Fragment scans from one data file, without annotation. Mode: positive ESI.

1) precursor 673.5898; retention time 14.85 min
         m/z           RA
-------------------------
     94.9782           42
    250.1817           49
    587.7806           58
    673.5827          100

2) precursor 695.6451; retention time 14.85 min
         m/z           RA
-------------------------
     56.0584           33
     69.9451           33
    108.0799           40
    116.9381           40
    131.8528           38
    237.8888           46
    275.9234           39
    370.3536          100

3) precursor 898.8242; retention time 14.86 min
         m/z           RA
-------------------------
     66.9107           66
    112.0121           68
    124.9390           84
    166.9501           82
    388.2594           82
    548.7817           87
    549.4043          100
    607.6020           96

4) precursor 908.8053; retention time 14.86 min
         m/z           RA
-------------------------
     82.9627           10
    210.2541           10
    268.2992            9
    623.5016          100
    645.9151           11
    651.5261           36
    784.4891           10

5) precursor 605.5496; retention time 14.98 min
         m/z           RA
-------------------------
     53.0050           38
     85.0479           41
    101.9902           50
    293.6848           50
    294.1922           53
    413.8561           62
    605.5514          100

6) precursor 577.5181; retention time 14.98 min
         m/z           RA
-------------------------
     85.9942           39
    198.9891           43
    273.7265           46
    412.7111           48
    435.5157           45
    561.2109           50
    577.5184          100

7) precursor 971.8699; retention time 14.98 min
         m/z           RA
-------------------------
     78.2546           50
     79.5167           48
     91.2936          100
    243.2452           55
    274.4372           52
    476.1954           80
    793.4880           67

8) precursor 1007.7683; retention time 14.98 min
         m/z           RA
-------------------------
    149.1158           13
    166.8114           15
    328.9090           16
    364.7840           13
    441.3650           14
    909.7803          100

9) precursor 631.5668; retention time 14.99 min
         m/z           RA
-------------------------
     57.0344           65
     57.0447           65
     72.8983           61
    110.9392           70
    125.9798           70
    196.9763           75
    219.8575           83
    248.8430           71
    345.7466           73
    580.2006          100

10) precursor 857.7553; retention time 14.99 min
         m/z           RA
-------------------------
     96.0767            8
    112.0814            8
    157.0988            9
    379.4377           11
    387.6659            9
    455.3389            9
    510.8640            9
    695.7560            9
    857.7550          100

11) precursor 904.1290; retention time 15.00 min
         m/z           RA
-------------------------
     95.0854            3
     97.1011            4
    265.2515            7
    577.5164           21
    603.5327           47
    605.5486          100
    631.5633           17

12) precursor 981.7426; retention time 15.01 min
         m/z           RA
-------------------------
     89.0809           10
     98.0889           10
    301.1487           11
    445.1733           10
    494.5934           11
    506.3506           10
    662.4826           11
    692.6542           11
    883.7675          100

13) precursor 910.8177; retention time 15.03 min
         m/z           RA
-------------------------
     71.0858           22
    120.1222           15
    132.0468           15
    188.9858           17
    246.1711           20
    327.7209           19
    339.2877           23
    565.5612           48
    606.5518           29
    625.5176          100
    628.5270           32
    649.2729           20
    731.4611           21
    802.8881           21
    867.4181           21

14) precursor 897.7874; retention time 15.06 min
         m/z           RA
-------------------------
     87.1187            7
     95.1312            7
    114.0300            6
    456.8824            9
    897.7844          100

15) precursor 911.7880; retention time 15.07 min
         m/z           RA
-------------------------
    191.0927           19
    296.8428           19
    336.2901           18
    352.7583           16
    563.6801           20
    626.5203           21
    911.7883          100

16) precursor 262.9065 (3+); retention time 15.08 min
         m/z           RA
-------------------------
    142.9478           17
    164.9295          100
    244.8952           22

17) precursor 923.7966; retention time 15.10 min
         m/z           RA
-------------------------
     68.0010           11
     78.0209           10
    313.3910           15
    338.6660           13
    360.2358           13
    391.2138           13
    545.8976           13
    845.6735           14
    923.8029          100

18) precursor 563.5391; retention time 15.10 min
         m/z           RA
-------------------------
     57.0700           54
     97.1009           58
    170.9974           48
    462.3976           51
    563.5364          100

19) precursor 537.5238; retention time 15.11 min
         m/z           RA
-------------------------
     57.0704           35
     71.0858          100
     85.1012           75
    257.9890           42
    368.6800           39
    421.6861           43
    537.5210           84

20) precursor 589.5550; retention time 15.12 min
         m/z           RA
-------------------------
    226.0387           95
    235.8027           99
    297.1230          100
    341.1408           91

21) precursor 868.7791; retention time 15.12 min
         m/z           RA
-------------------------
     61.9421            4
     73.0738            4
     83.0852            5
    145.9596            4
    210.7656            5
    566.5179           18
    567.5259           15
    579.5327            7
    580.5334           18
    581.5392            8
    594.5462           17
    595.5544           15
    868.7788          100

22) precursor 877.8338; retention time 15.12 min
         m/z           RA
-------------------------
     61.0114           60
    153.0082           81
    269.1331           81
    415.2144           79
    421.0185           82
    627.1873          100

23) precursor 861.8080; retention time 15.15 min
         m/z           RA
-------------------------
    350.0349           46
    554.5352           49
    576.5039           66
    587.7581           61
    604.5269          100

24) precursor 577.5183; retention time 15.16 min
         m/z           RA
-------------------------
     52.3493           69
     55.2773           66
     64.2731           80
     64.7303           66
     65.1432           62
     68.5215           86
     80.5156           86
     88.4842           78
     91.2936          100
     93.8291           87
    106.7151           77
    117.4765           85
    163.5134           74
    169.5534           90
    220.9203           82
    311.1229           88
    532.4320           88

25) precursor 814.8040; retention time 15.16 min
         m/z           RA
-------------------------
     85.1011           56
     88.8912           51
    207.0344           66
    475.2470           83
    540.5327          100
    544.3359           70

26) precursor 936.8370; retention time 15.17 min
         m/z           RA
-------------------------
    136.8235           16
    277.7305           18
    290.0119           18
    334.1508           19
    503.4754           18
    607.5388           24
    623.5022           24
    651.5320          100

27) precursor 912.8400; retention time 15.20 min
         m/z           RA
-------------------------
     90.8870           23
     92.9223           20
     97.1157           23
    199.9190           23
    264.0481           23
    271.7322           21
    423.7953           26
    432.9007           26
    565.5533           29
    627.5280          100
    655.5588           34

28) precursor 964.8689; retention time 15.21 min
         m/z           RA
-------------------------
    347.4176           81
    443.7615           62
    461.8593           59
    465.6771           58
    480.1078           68
    619.5996          100

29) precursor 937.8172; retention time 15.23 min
         m/z           RA
-------------------------
     92.0845            7
     98.9792            6
    135.1424            8
    181.7983            8
    247.1105            8
    702.8433            9
    937.8158          100

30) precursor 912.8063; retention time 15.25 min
         m/z           RA
-------------------------
     70.9710            4
     81.0010            5
     95.9436            4
    115.9541            6
    122.8698            5
    234.9019            5
    244.7297            5
    272.0384            5
    278.2634            5
    301.7069            5
    319.9993            5
    335.8618            5
    339.2879            7
    495.5695            5
    627.5271           12
    912.8052          100

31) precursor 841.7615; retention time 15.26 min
         m/z           RA
-------------------------
    126.9196           26
    131.0705           30
    254.7428           33
    467.7990           36
    627.6819           41
    841.7520          100

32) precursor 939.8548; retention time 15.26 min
         m/z           RA
-------------------------
     71.0854           63
    253.8433           37
    276.9901           47
    333.0346           39
    373.0426           40
    395.1187           39
    594.5869          100
    654.5424           84

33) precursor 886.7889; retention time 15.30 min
         m/z           RA
-------------------------
    244.1054           14
    254.1219           15
    314.0676           15
    417.1357           16
    483.7099           15
    531.8630           17
    886.7871          100

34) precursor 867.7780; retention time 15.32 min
         m/z           RA
-------------------------
     77.0986           13
     96.9182           15
    701.3386           18
    867.7716          100

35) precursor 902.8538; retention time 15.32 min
         m/z           RA
-------------------------
    233.1831           72
    234.8602           77
    290.9301          100
    512.4695           92
    515.0727           84

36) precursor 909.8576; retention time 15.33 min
         m/z           RA
-------------------------
    113.0855           14
    203.0572           14
    578.5220           17
    579.5215           20
    580.5298           22
    581.5404           20
    582.5373           23
    606.5527           33
    607.5579          100
    608.5635           87
    609.5652           23
    610.5714           18
    635.5813           20
    636.5865           36
    869.1725           18

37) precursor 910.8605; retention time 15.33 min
         m/z           RA
-------------------------
     67.3356           71
     91.2922          100
     96.0903           91
    105.5855           70
    108.5215           79
    134.6909           76
    292.1526           89
    681.2447           90

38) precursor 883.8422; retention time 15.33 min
         m/z           RA
-------------------------
     92.9080           56
    108.9440           57
    152.1418           49
    215.9665           60
    391.4193           61
    581.5344          100
    587.4499           66
    712.9730           68
    857.3577           94

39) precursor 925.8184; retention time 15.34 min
         m/z           RA
-------------------------
     70.9408           30
    144.1829           28
    260.3121           29
    300.7441           33
    458.2367           35
    693.9412           38
    925.8081          100

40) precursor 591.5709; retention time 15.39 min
         m/z           RA
-------------------------
     57.0336           64
     67.9861           53
     71.0854           70
     88.9588           58
    100.0610           54
    112.8769           62
    154.0574           68
    179.8956           65
    180.8538           65
    268.2820           72
    370.4170           65
    372.9503           76
    417.7203           81
    591.5654          100

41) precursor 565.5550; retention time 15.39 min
         m/z           RA
-------------------------
     51.0641           29
     51.9781           31
     57.0700           58
     64.8951           37
     71.0855           64
     85.1012          100
     92.0568           44
    116.9680           38
    127.8433           53
    181.7807           44
    228.9842           44

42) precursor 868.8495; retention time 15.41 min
         m/z           RA
-------------------------
     71.0853           73
     82.8807           33
     85.1010           51
    119.8420           35
    143.9828           38
    189.2216           42
    210.8983           40
    348.2404           42
    568.5634           66
    569.5634           52
    593.5767           85
    594.5753           97
    595.5802          100
    794.7839           49

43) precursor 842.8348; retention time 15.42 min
         m/z           RA
-------------------------
     71.0855           30
     72.0888           27
     85.1009           29
    159.9131           28
    202.9859           31
    373.2326           29
    415.2693           30
    510.2849           36
    566.5449           35
    567.5614           39
    568.5613          100
    569.5677           76
    609.3234           33

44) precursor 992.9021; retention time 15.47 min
         m/z           RA
-------------------------
     71.0857           31
     78.0284           28
    282.1601           31
    647.6268          100
    698.2027           43

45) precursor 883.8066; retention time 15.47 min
         m/z           RA
-------------------------
     62.8929           16
     79.8913           16
    377.6742           24
    404.9562           24
    466.0206           19
    883.8092          100

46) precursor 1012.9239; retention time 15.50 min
         m/z           RA
-------------------------
    119.0867            9
    230.2517            9
    603.5251           41
    685.6100           19
    713.6421          100
    948.7746           11
   1004.1425           12

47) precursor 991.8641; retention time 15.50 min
         m/z           RA
-------------------------
    112.0603            5
    352.7989            6
    709.6089            8
    810.6818            7
    883.6730            7
    991.8598          100

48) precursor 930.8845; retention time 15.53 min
         m/z           RA
-------------------------
    680.7681           93
    682.9844          100
    731.4086           89
    848.4468          100

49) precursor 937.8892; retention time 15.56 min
         m/z           RA
-------------------------
     86.9232           44
     89.9241           33
    139.0750           36
    175.1290           40
    218.9500           41
    360.3708           38
    458.9263           51
    511.6882           41
    552.5015           62
    567.3858           43
    579.5162           49
    635.5815           57
    636.5890          100
    637.6006           71
    638.6023           46
    641.7520           43
    663.6182           69
    774.4911           58
    839.9937           46

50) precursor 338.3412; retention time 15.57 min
         m/z           RA
-------------------------
    124.8748            3
    142.9477          100
    207.1656            3
    260.1240            3
    303.3028            4
    338.3398           10

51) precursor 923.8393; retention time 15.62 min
         m/z           RA
-------------------------
     76.0425            5
    649.6041            9
    887.2682            7
    923.8367          100

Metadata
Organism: Homo sapiens
Mass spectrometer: Thermo Q Exactive Orbitrap
Preparation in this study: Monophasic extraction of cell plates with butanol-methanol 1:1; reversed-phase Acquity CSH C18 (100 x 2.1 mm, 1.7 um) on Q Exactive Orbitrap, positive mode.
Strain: CWR22res
Material: prostate cancer cells
Genotype: empty vector control
Extract: butanol-methanol 1:1
Sample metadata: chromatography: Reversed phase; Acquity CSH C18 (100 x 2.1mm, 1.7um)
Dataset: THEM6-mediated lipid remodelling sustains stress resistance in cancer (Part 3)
